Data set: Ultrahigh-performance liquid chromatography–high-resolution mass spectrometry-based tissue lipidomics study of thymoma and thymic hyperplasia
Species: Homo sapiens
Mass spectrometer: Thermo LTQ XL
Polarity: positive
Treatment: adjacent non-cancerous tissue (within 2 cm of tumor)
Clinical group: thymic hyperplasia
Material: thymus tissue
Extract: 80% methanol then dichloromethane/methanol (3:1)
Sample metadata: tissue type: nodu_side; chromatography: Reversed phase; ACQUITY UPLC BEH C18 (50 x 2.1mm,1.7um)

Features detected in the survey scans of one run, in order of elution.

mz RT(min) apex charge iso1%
714.491 0.80 1.3e4 - -
530.285 0.80 9.6e3 - -
530.367 0.80 9.4e3 - -
329.209 0.80 9.2e3 - -
308.295 0.82 5.3e4 - -
264.254 0.82 2.6e4 - -
668.570 0.82 1.9e4 - -
567.328 0.82 1.8e4 - -
534.283 0.82 1.7e4 1 42
291.253 0.82 1.7e4 - -
785.507 0.82 1.5e4 - -
352.306 0.82 1.4e4 - -
654.554 0.82 1.1e4 - -
462.413 0.82 1.0e4 - -
486.341 0.82 9.8e3 - -
570.354 0.82 9.2e3 - -
324.290 0.83 8.9e4 1 17
597.555 0.83 2.5e4 - -
398.232 0.83 2.2e4 - -
284.332 0.83 2.0e4 - -
754.642 0.83 1.8e4 1 42
398.326 0.83 1.8e4 - -
688.518 0.83 1.7e4 - -
656.570 0.83 1.6e4 - -
478.291 0.83 1.5e4 - -
369.347 0.83 1.4e4 - -
442.315 0.83 1.4e4 - -
523.302 0.83 1.4e4 - -
742.656 0.83 9.8e3 - -
458.347 0.85 7.5e4 1 15
444.404 0.85 5.6e4 1 21
530.346 0.85 4.9e4 1 21
414.321 0.85 3.5e4 - -
523.244 0.85 2.2e4 - -
683.628 0.85 1.8e4 - -
742.643 0.85 1.6e4 - -
528.306 0.85 9.3e3 - -
252.233 0.87 4.3e4 - -
546.354 0.87 3.3e4 - -
576.331 0.87 2.8e4 1 51
